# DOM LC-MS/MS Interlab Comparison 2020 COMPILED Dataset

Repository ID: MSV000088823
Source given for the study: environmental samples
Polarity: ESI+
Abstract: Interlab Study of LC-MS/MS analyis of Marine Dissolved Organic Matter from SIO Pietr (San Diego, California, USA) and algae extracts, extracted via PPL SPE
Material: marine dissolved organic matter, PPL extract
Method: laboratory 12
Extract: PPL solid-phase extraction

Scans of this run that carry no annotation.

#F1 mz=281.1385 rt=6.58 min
Product m/z	Abundance
281.1420	1000
203.1065	814
221.1152	814
263.1291	707
161.0961	686
175.1118	668
175.0753	655
235.1307	596
119.0859	596
133.1014	563
217.1223	549
109.0651	547
189.0908	536
221.0793	529
161.0597	471
147.0804	470
193.0858	453
203.0695	451
147.1168	444
239.1263	431
151.0752	424
207.1008	408
107.0859	407
193.1220	390
105.0704	388
121.1013	385
149.0960	384
135.0804	384

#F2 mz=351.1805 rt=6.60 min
Product m/z	Abundance
351.1854	1000
245.1159	953
273.1123	912
333.1337	867
305.1390	856
231.1022	853
291.1230	754
199.1118	748
319.1196	731
333.1702	704
157.1012	695
287.1289	686
217.1219	676
227.1062	644
203.1065	634
173.0959	605
185.0959	589
320.1136	555
119.0857	548
259.1320	543
159.1170	535
213.0918	534
133.1013	529
259.0952	522
105.0703	509
217.0859	506
189.0906	499
143.0860	495

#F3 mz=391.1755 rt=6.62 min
Product m/z	Abundance
391.1803	1000
373.1652	550
313.1439	546
299.1282	518
331.1549	468
285.1492	456
211.1124	446
267.1382	420
345.1710	414
107.0861	394
253.1236	391
285.1129	383
187.1116	383
81.0706	378
227.1077	373
119.0859	370
331.1190	369
359.1534	358
243.1380	352
105.0704	352
173.0962	348
149.0233	345
199.1119	345
355.1528	345
271.1324	344
121.0652	343
295.1319	340
225.0919	337

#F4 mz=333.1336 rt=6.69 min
Product m/z	Abundance
333.1368	1000
315.1592	983
287.1643	631
227.1068	627
287.1279	597
213.0910	555
199.1122	548
273.1472	545
157.1014	532
241.1226	516
171.1167	481
185.0962	480
255.1397	476
213.1275	465
269.1545	456
273.1142	453
248.1308	434
315.1234	434
245.1169	419
119.0857	416
109.0653	395
159.1171	390
173.0963	383
107.0858	373
259.1318	373
185.1323	366
301.8994	362
231.1010	362

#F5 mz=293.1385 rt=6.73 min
Product m/z	Abundance
293.1429	1000
187.1119	646
101.0602	635
233.1157	566
173.0963	562
215.1064	545
247.1322	541
275.1291	522
159.0806	418
205.1225	413
219.1017	387
159.1167	377
145.1012	374
119.0858	350
229.1223	346
191.1060	332
201.0907	310
177.0910	302
187.0759	298
133.1012	295
131.0858	294
233.0794	292
105.0702	292
219.1377	282
161.0961	277
201.1270	262
135.0807	241
205.0851	241

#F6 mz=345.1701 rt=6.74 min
Product m/z	Abundance
345.1741	1000
299.1646	496
327.1591	442
285.1154	370
285.1465	358
158.1178	343
257.1176	313
225.1280	310
299.1282	308
267.1400	286
93.0704	284
239.1439	276
119.0860	271
271.1335	271
197.1330	268
239.1073	264
81.0707	256
171.1170	255
109.0652	254
133.1012	253
197.0966	251
95.0863	249
211.1122	244
107.0862	244
121.0652	243
174.0914	241
169.1014	237
225.0922	234

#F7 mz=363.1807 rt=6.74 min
Product m/z	Abundance
363.1860	1000
317.1386	485
285.1124	465
303.1251	426
243.1000	424
345.1710	424
215.1060	414
257.1154	402
285.1485	375
229.1223	374
157.1014	349
299.1647	347
331.1201	344
243.1376	339
171.1171	338
271.1335	335
345.1335	331
173.0960	323
327.1588	315
145.1014	308
159.1167	306
317.1741	299
187.1122	295
105.0705	286
197.0956	282
135.0803	277
225.0919	273
201.1274	273

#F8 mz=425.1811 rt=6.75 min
Product m/z	Abundance
287.1282	1000
347.1490	851
375.1436	831
269.1172	776
109.0653	739
273.1118	739
245.1170	718
329.1379	716
301.1432	697
227.1063	672
111.0445	664
215.1072	658
173.0969	656
297.1130	654
83.0500	649
157.1014	645
273.1476	637
389.1594	623
175.0754	614
135.0808	613
163.0756	607
119.0856	605
361.1653	604
203.0703	603
187.0759	586
95.0864	573
201.0913	573
151.0759	550

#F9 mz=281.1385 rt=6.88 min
Product m/z	Abundance
281.1400	1000
203.1066	993
221.1153	915
175.1118	746
235.1313	728
161.0960	699
263.1275	696
119.0858	628
111.0445	608
133.1012	569
123.0807	513
175.0754	504
107.0860	503
249.1117	503
250.1099	493
189.0909	486
231.1015	475
221.0796	462
217.1227	460
147.0805	445
207.1006	441
105.0703	429
179.1066	413
147.1168	411
109.0653	397
193.0858	397
83.0499	383
161.0596	380

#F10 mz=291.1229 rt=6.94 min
Product m/z	Abundance
291.1255	1000
69.0707	953
231.1007	798
203.1065	680
130.0865	651
245.1538	638
231.1372	637
245.1165	631
157.1012	612
273.1490	599
217.1221	538
171.1170	533
185.0962	491
186.1494	481
189.0909	480
185.1322	466
273.1136	463
159.1170	452
187.1121	428
143.0856	407
213.0910	406
101.0602	397
145.1011	391
199.1119	374
119.0858	371
161.0961	368
105.0703	342
171.0802	341

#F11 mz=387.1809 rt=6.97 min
Product m/z	Abundance
387.1843	1000
107.0858	643
341.1750	537
93.0705	532
81.0705	505
121.1018	483
119.0855	457
327.1600	450
135.0808	444
145.1012	441
109.0651	440
105.0705	438
144.1385	424
99.0446	416
157.1012	411
133.1012	410
95.0497	403
173.0961	398
79.0550	394
281.1543	382
121.0653	382
97.0654	370
95.0861	361
239.1058	358
369.1697	358
185.0960	355
123.0807	341
281.1171	340

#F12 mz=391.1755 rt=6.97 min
Product m/z	Abundance
391.1803	1000
373.1646	622
313.1437	611
285.1489	558
267.1388	514
225.1278	490
93.0704	480
345.1710	479
107.0859	475
331.1532	471
157.1017	456
285.1134	455
119.0858	446
211.1122	445
149.0234	427
173.0964	420
121.0651	417
359.1134	413
253.1230	413
109.0653	404
83.0501	394
143.0853	391
243.1008	386
327.1594	386
271.1340	383
331.1193	382
257.1173	378
213.1276	377

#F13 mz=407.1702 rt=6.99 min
Product m/z	Abundance
407.1691	1000
390.2190	953
143.1181	726
329.1381	710
93.0704	512
241.1227	470
389.1575	462
283.1332	448
107.0859	434
301.1433	429
347.1492	429
84.0813	395
109.0650	389
119.0857	381
361.1648	378
287.1277	357
269.1171	355
157.1008	345
201.0919	344
123.0806	340
173.0964	335
161.0963	331
227.1068	331
255.1012	322
105.0705	320
83.0499	317
91.0549	317
159.0808	315

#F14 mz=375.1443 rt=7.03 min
Product m/z	Abundance
357.1708	1000
329.1752	778
315.1273	728
283.1331	714
269.1527	702
255.1380	666
315.1541	661
93.0707	657
269.1167	653
119.0857	647
163.0393	644
227.1068	637
297.1487	633
316.1209	630
107.0861	595
199.1124	594
109.0652	593
311.1641	590
329.1372	567
95.0859	559
255.1027	546
173.0962	542
83.0499	530
183.1161	525
105.0704	524
203.1071	523
121.1017	519
283.1692	507

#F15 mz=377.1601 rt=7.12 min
Product m/z	Abundance
377.1568	1000
299.1280	592
317.1384	524
359.1474	462
257.1172	445
157.1007	444
285.1485	426
253.1219	414
331.1537	411
299.1646	400
93.0701	372
271.1327	369
345.1365	369
313.1432	364
119.0855	358
95.0859	351
183.1166	342
359.1891	341
229.1218	336
243.1376	334
107.0860	329
173.0965	325
145.1010	314
239.1069	311
257.1536	311
109.0652	310
161.0963	308
327.1230	300

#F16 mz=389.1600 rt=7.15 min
Product m/z	Abundance
389.1566	1000
329.1385	563
119.0859	413
297.1486	390
343.1539	386
371.1906	382
371.1439	379
109.0652	377
269.1175	373
105.0703	370
107.0857	365
241.1238	355
283.1338	348
297.1127	347
93.0704	343
95.0497	330
99.0445	329
255.1381	322
145.1014	317
81.0706	311
173.0962	307
83.0499	301
133.1014	300
343.1916	298
311.1274	295
215.1067	290
157.1012	278
357.1335	278

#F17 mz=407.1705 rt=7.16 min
Product m/z	Abundance
407.1673	1000
389.1568	625
390.2201	599
329.1386	581
269.1177	576
301.1441	548
109.0651	511
107.0860	505
241.1228	503
347.1489	498
119.0857	466
283.1327	436
159.0808	427
375.1451	419
311.1274	406
287.1277	390
255.1379	387
227.1070	386
105.0704	380
315.1229	380
123.0808	375
171.1171	375
315.1593	374
93.0703	373
81.0706	370
215.1076	367
83.0500	359
329.1755	357

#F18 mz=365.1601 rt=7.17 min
Product m/z	Abundance
365.1578	1000
287.1292	691
347.1472	685
245.1175	632
305.1394	582
319.1552	516
259.1340	498
199.1122	469
269.1176	439
241.1219	437
119.0858	434
203.1069	425
301.1441	400
83.0499	389
227.1067	380
157.1013	374
107.0859	365
143.0858	361
213.0909	359
273.1123	356
159.1168	356
333.1349	355
347.1858	354
185.0960	352
171.1170	344
159.0803	341
231.1370	335
329.1754	331

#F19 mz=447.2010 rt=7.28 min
Product m/z	Abundance
107.0861	1000
429.1935	826
123.0809	814
83.0497	809
119.0860	799
121.1014	798
95.0498	770
109.0653	745
81.0708	718
97.0655	718
135.0806	694
105.0701	691
163.0757	671
133.1012	656
429.1395	653
95.0863	651
149.0963	647
177.0908	637
109.1015	621
99.0446	615
189.0914	610
201.0910	608
161.0961	577
145.1014	570
69.0344	568
225.1280	560
157.1015	553
173.0964	538

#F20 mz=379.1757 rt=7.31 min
Product m/z	Abundance
379.1787	1000
361.1642	695
301.1433	694
319.1543	581
255.1377	530
287.1284	490
273.1477	487
315.1585	473
173.0966	470
259.1332	467
241.1224	463
343.1534	458
213.1280	456
227.1067	428
199.1122	428
245.1187	426
283.1332	415
213.0919	415
119.0857	413
273.1131	413
171.1166	398
269.1172	385
109.0649	383
107.0862	378
135.0807	368
231.1379	363
333.1679	362
159.1169	359

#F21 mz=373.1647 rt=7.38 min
Product m/z	Abundance
373.1632	1000
327.1587	428
107.0858	405
109.0652	404
83.0499	388
267.1382	384
313.1435	369
355.1523	353
225.1280	348
253.1249	341
93.0705	333
123.0805	333
133.1012	322
81.0707	318
173.0957	315
147.0805	312
119.0857	308
159.0810	285
105.0703	281
99.0446	279
135.0808	275
157.1008	273
121.1016	271
145.1012	270
211.1125	269
139.0753	258
171.1166	252
295.1324	250

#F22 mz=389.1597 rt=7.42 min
Product m/z	Abundance
371.1891	1000
107.0859	941
283.1331	900
255.1382	846
227.1074	840
329.1393	834
343.1864	832
241.1221	825
105.0704	823
123.0810	807
371.1462	771
297.1484	767
119.0858	764
343.1531	762
167.0704	728
81.0708	725
283.1696	707
157.1016	680
95.0496	674
311.1638	673
301.1444	670
133.1014	666
93.0706	656
109.0652	648
187.1118	645
173.0963	629
325.1808	614
95.0861	613

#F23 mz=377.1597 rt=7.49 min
Product m/z	Abundance
377.1565	1000
359.1484	775
299.1279	545
271.1335	481
257.1176	479
317.1392	422
359.1863	416
215.1066	403
211.1121	393
331.1540	389
229.1220	374
313.1438	365
285.1133	361
119.0857	361
173.0961	338
243.1377	328
243.1018	326
299.1642	318
253.1239	314
225.1283	308
157.1015	304
303.1233	292
239.1086	286
201.0919	282
145.1010	275
159.1172	274
109.0651	271
187.1110	269

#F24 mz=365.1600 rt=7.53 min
Product m/z	Abundance
365.1573	1000
287.1283	810
245.1169	608
347.1489	587
319.1543	576
227.1065	560
259.1326	542
213.0914	518
305.1389	509
301.1435	503
273.1133	484
333.1340	459
231.1009	459
241.1228	450
199.1117	446
347.1823	445
95.0862	427
269.1172	423
107.0860	422
203.1062	421
81.0705	400
171.1164	389
83.0500	378
217.1216	377
121.1015	375
185.0968	369
189.0910	363
177.0909	343

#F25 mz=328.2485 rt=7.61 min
Product m/z	Abundance
158.1176	1000
140.1070	485
176.1281	472
123.0807	295
95.0861	263
141.0910	258
98.0970	147
215.1666	124
81.0696	122
99.0446	92
311.2216	81
98.0607	81
99.0809	77
107.0860	67
112.1124	61
69.0697	61
135.1171	61
159.1208	61
93.0705	60
200.1429	49
84.0441	47
269.1562	44
283.1735	44
88.0390	43
255.1386	42
116.1072	40
311.1670	40

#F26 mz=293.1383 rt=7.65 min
Product m/z	Abundance
293.1393	1000
233.1163	776
173.0962	530
187.1119	521
215.1062	471
247.1323	419
275.1290	410
145.1012	408
201.0910	406
261.1127	392
233.0810	382
205.1223	375
159.1167	373
187.0753	348
275.1646	342
159.0805	337
191.1065	333
123.0807	321
219.1007	320
233.1523	308
119.0859	304
133.1013	295
229.1224	277
131.0857	276
93.0705	271
107.0860	267
177.0911	264
84.0815	259

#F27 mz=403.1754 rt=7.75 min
Product m/z	Abundance
403.1718	1000
99.0446	504
343.1549	450
385.1593	447
119.0857	444
135.0806	424
325.1435	422
109.0652	412
81.0707	403
357.1691	395
133.1012	373
105.0703	368
145.1015	360
241.1232	353
229.1233	352
283.1339	342
189.0917	335
297.1497	328
107.0865	326
161.0966	325
385.2026	324
209.1332	323
269.1177	319
163.0757	319
197.1335	306
255.1394	306
357.2080	302
173.0972	302

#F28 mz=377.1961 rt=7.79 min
Product m/z	Abundance
317.1388	1000
271.1327	874
229.1228	844
299.1278	842
257.1171	841
243.1380	800
359.1478	759
299.1643	750
331.1541	738
171.1167	708
359.1886	692
239.1069	686
253.1225	680
173.0961	679
285.1135	662
95.0861	653
211.1125	652
157.1010	630
345.1346	625
215.1071	604
107.0862	584
81.0707	579
213.1276	575
327.1224	567
149.0959	565
285.1490	565
313.1790	564
121.1016	563

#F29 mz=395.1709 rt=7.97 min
Product m/z	Abundance
257.1169	1000
317.1389	930
109.0651	834
395.1672	823
229.1221	771
303.1231	770
173.0959	741
243.1013	728
95.0861	728
271.1339	723
377.1589	715
81.0706	704
157.1006	683
123.0807	665
345.1336	664
275.1287	658
285.1133	646
145.1010	639
211.1131	617
171.1165	616
119.0858	615
149.0963	609
107.0862	604
289.1441	586
83.0498	576
121.1016	564
335.1494	563
215.1072	562

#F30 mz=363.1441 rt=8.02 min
Product m/z	Abundance
345.1695	1000
363.1422	786
317.1746	748
299.1642	730
285.1480	709
243.1384	641
243.1019	585
215.1070	571
257.1544	547
157.1015	545
229.1230	539
303.1594	517
145.1014	509
109.0652	504
107.0861	496
225.1278	482
187.1114	480
201.0915	471
173.0957	433
257.1155	433
121.1014	425
183.1176	425
83.0500	424
159.0807	423
271.1303	418
327.1594	415
285.1124	414
95.0861	410

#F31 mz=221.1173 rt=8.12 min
Product m/z	Abundance
221.1161	1000
149.0598	778
161.0961	665
203.1064	395
175.1118	363
133.1013	348
119.0858	283
179.1065	283
193.1222	244
161.0596	241
105.0703	221
147.1169	203
147.0804	198
97.0653	165
93.0704	163
161.1324	161
95.0497	152
121.0650	148
137.0962	148
109.0653	138
133.0649	128
107.0860	128
175.1482	119
121.1014	117
91.0548	117
85.0291	117
137.0599	117
123.0807	113

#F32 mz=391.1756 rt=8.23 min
Product m/z	Abundance
391.1727	1000
149.0234	593
313.1435	551
373.1624	502
331.1543	494
285.1487	475
253.1232	452
95.0861	420
267.1378	386
271.1331	382
109.0653	378
359.1495	362
345.1700	350
313.1797	337
211.1118	332
107.0859	330
81.0705	329
225.1279	319
299.1280	312
373.2058	310
229.1224	308
83.0498	295
93.0704	293
105.0704	292
227.1073	288
145.1010	283
173.0959	280
285.1125	280

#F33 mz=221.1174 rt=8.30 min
Product m/z	Abundance
221.1145	1000
161.0960	991
203.1065	629
175.1118	463
179.1065	364
133.1012	349
123.0807	327
193.1223	322
119.0858	319
165.0546	271
85.0291	258
105.0703	244
147.1168	227
147.0804	214
137.0961	207
161.0599	201
83.0499	175
161.1323	156
109.0651	149
93.0704	144
133.0649	137
91.0548	136
163.0754	135
175.1481	132
143.0856	123
107.0860	119
121.1015	109
157.1012	104

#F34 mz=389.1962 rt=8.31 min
Product m/z	Abundance
371.1874	1000
119.0858	778
329.1404	766
133.1013	757
83.0498	750
95.0862	688
269.1545	685
93.0706	682
269.1179	671
287.1405	670
159.1169	664
145.1012	657
107.0860	642
255.1104	634
311.1637	624
109.0650	621
343.1906	615
283.1332	605
241.1217	598
121.1014	592
81.0707	589
283.1692	565
215.1071	562
105.0701	559
315.1263	549
123.0804	535
121.0652	533
343.1529	529

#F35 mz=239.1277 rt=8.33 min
Product m/z	Abundance
239.1260	1000
123.0807	940
179.1067	907
221.1170	669
161.0961	571
207.1015	571
175.1118	537
193.1222	517
133.1012	514
203.1067	493
221.1528	486
119.0858	469
109.0652	445
179.0706	427
95.0861	368
121.1014	364
137.0960	355
111.0444	347
95.0497	341
125.0599	327
123.0443	325
105.0704	324
197.1158	324
81.0706	322
165.0912	322
107.0860	321
93.0704	318
151.0754	317

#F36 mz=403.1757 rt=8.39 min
Product m/z	Abundance
403.1708	1000
107.0859	580
123.0807	531
109.0652	527
133.1015	513
93.0704	502
81.0706	486
119.0859	472
343.1534	471
357.2067	457
173.0967	456
283.1333	453
297.1492	449
113.0603	441
95.0861	437
105.0704	418
171.1169	418
109.1015	416
177.0908	415
325.1801	404
241.1236	401
269.1547	401
121.1015	394
311.1635	394
385.2042	392
97.0655	390
145.1012	389
95.0498	379

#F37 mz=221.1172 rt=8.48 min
Product m/z	Abundance
221.1150	1000
161.0961	898
133.1013	502
203.1066	424
119.0858	411
179.1066	397
175.1118	388
105.0704	330
161.1325	301
147.1169	274
175.1482	267
137.0598	265
161.0597	263
147.0804	254
123.0807	248
121.1013	196
133.0650	194
193.1220	194
107.0859	183
137.0961	166
93.0705	165
95.0861	156
203.1429	154
109.0652	152
83.0499	142
81.0706	141
157.1013	135
91.0548	133

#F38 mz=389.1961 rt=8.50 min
Product m/z	Abundance
389.2004	1000
343.1909	424
371.1848	388
107.0860	371
145.1011	347
123.0805	338
283.1691	332
311.1648	325
135.0804	320
121.1016	319
329.1726	318
121.0650	313
195.1171	311
83.0498	310
157.1014	310
269.1173	308
283.1330	303
119.0861	302
95.0497	300
81.0707	292
297.1526	292
173.0963	286
133.1015	281
175.0755	276
171.1169	275
241.1224	274
329.1389	268
223.1119	268

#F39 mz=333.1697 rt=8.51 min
Product m/z	Abundance
333.1701	1000
315.1592	476
287.1642	463
273.1491	443
255.1378	365
213.1275	332
227.1434	326
199.1116	282
241.1227	270
227.1074	269
119.0858	269
171.1170	266
301.1436	265
259.1321	265
157.1014	249
145.1012	246
159.1172	245
269.1536	245
185.0964	241
70.0660	238
185.1323	233
95.0859	224
173.0964	223
315.1960	212
81.0707	211
213.0915	207
107.0861	203
231.1015	202

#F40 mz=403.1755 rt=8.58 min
Product m/z	Abundance
403.1711	1000
107.0861	493
119.0860	488
109.0656	455
135.0804	362
123.0807	342
171.1169	329
105.0705	327
93.0705	324
133.1016	323
83.0499	318
97.0654	316
325.1795	315
113.0602	305
121.1017	303
81.0706	301
157.1014	293
343.1544	288
269.1532	286
147.0807	285
147.1165	284
311.1638	282
279.1381	278
283.1683	275
241.1228	272
95.0498	270
343.1907	269
149.0964	269

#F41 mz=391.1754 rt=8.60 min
Product m/z	Abundance
391.1736	1000
149.0234	740
313.1435	564
331.1536	485
271.1329	425
109.0652	395
107.0859	391
359.1496	384
299.1277	383
285.1483	374
133.1012	340
119.0858	336
373.2089	325
267.1379	325
243.1393	324
373.1599	324
123.0807	320
225.1270	319
83.0499	318
95.0498	315
95.0860	315
211.1127	314
147.0809	311
229.1222	311
121.1012	307
159.1166	303
299.1645	298
173.0964	293

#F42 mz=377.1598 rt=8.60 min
Product m/z	Abundance
377.1580	1000
359.1855	632
317.1387	598
299.1639	514
327.1593	509
257.1171	476
109.0652	471
285.1484	467
299.1279	451
271.1696	448
229.1227	439
243.1382	435
257.1532	432
341.1747	428
119.0860	426
271.1333	415
123.0807	412
93.0704	405
135.0806	404
107.0860	399
317.1753	378
345.1732	377
157.1011	375
211.1124	372
95.0496	359
281.1540	357
239.1078	354
95.0863	352

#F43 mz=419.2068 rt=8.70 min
Product m/z	Abundance
401.1971	1000
107.0861	966
81.0706	933
341.1747	905
95.0860	857
83.0498	855
119.0859	851
121.1015	838
123.0807	817
145.1012	793
93.0706	786
135.0805	742
109.0654	742
177.0915	733
313.1432	715
187.1117	703
285.1485	703
105.0704	699
97.0652	697
149.0961	683
95.0497	672
157.1004	666
183.1169	665
299.1284	656
359.1862	653
327.1593	643
173.0959	642
239.1076	637

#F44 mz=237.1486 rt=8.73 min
Product m/z	Abundance
123.0807	1000
237.1466	545
177.0911	400
121.1015	302
149.0962	301
135.0805	273
219.1377	249
107.0860	227
177.1270	215
137.0962	206
95.0862	202
179.1068	201
163.0753	200
191.1066	199
93.0705	195
191.1432	186
131.0857	176
139.0755	175
159.1169	175
125.0600	163
133.1013	162
209.1168	161
119.0858	160
205.0860	147
159.0806	147
161.0961	141
163.1118	140
81.0707	139

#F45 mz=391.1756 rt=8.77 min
Product m/z	Abundance
391.1739	1000
149.0233	691
331.1543	542
313.1435	490
271.1331	451
145.1015	447
119.0857	428
135.0805	428
345.1707	410
93.0705	406
373.1599	406
133.1016	398
285.1486	396
95.0861	395
107.0860	385
267.1385	374
199.1124	372
225.1268	366
243.1390	362
81.0706	361
183.1174	357
359.1478	357
159.1171	357
211.1131	355
143.0855	340
327.1599	333
109.0655	332
123.0807	328

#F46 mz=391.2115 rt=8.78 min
Product m/z	Abundance
149.0234	1000
95.0861	656
313.1449	654
271.1342	613
119.0859	571
107.0859	545
109.0652	535
123.0807	531
331.1560	523
285.1498	518
299.1300	504
93.0704	503
359.1517	502
225.1279	501
81.0706	490
373.1591	468
157.1019	467
105.0704	464
211.1123	440
135.0806	434
243.1393	432
121.1016	427
121.0650	427
159.1172	426
145.1014	422
95.0498	417
253.1228	415
373.2065	400

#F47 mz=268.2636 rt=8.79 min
Product m/z	Abundance
268.2635	1000
191.1068	198
149.0962	176
123.0806	170
95.0861	169
125.0600	167
177.0911	159
191.1430	151
109.0652	149
107.0860	146
219.1018	143
121.1015	142
135.0807	142
237.1116	134
195.1017	132
81.0706	121
109.1017	116
139.0753	112
93.0705	111
209.1152	108
69.0707	106
173.1326	105
67.0551	103
131.0856	99
97.0654	94
111.0444	91
133.1012	91
137.0962	87

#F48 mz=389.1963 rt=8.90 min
Product m/z	Abundance
389.1996	1000
357.1041	648
329.1752	415
119.0857	397
105.0705	385
123.0807	383
121.1018	354
297.1488	343
95.0862	333
107.0861	328
371.1849	321
255.1384	319
133.1014	319
343.1914	317
93.0704	312
311.1640	307
171.1165	292
173.0956	292
145.1016	291
109.1015	282
283.1340	282
81.0708	276
131.0857	273
283.1694	272
159.1168	263
91.0546	263
157.1010	263
269.1554	261

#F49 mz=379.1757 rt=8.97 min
Product m/z	Abundance
379.1727	1000
319.1543	512
301.1436	488
241.1223	434
81.0707	420
119.0860	415
109.0653	410
347.1483	405
287.1281	382
259.1329	350
329.1385	344
107.0858	340
123.0808	339
227.1070	334
95.0863	333
157.1014	327
171.1173	323
93.0705	320
121.1019	307
361.2049	305
255.1388	305
301.1800	299
283.1334	298
217.1222	297
147.0806	297
83.0498	293
273.1478	293
329.1751	288

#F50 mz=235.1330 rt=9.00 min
Product m/z	Abundance
235.1320	1000
175.1118	413
189.1274	393
217.1224	387
119.0858	282
175.0754	277
133.1014	253
151.0753	242
147.0806	232
147.1168	232
207.1375	225
123.0807	224
105.0704	205
161.0961	194
93.0705	180
161.1325	175
107.0861	172
121.1015	148
171.1169	141
135.0805	130
175.1477	130
91.0547	123
157.1014	123
189.0913	123
95.0861	119
193.1228	114
109.0652	112
121.0651	107

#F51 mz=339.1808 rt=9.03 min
Product m/z	Abundance
307.1547	1000
261.1489	980
95.0861	761
121.1014	748
107.0861	743
119.0858	727
109.0653	725
233.0805	709
177.0911	697
83.0499	692
219.1012	637
109.1016	633
123.0807	632
289.1439	629
219.1374	620
159.0803	607
81.0706	589
133.1014	574
105.0704	567
201.0912	537
149.0964	536
161.0960	520
93.0706	517
135.0807	515
163.0751	512
233.1532	488
173.0958	481
229.1221	468
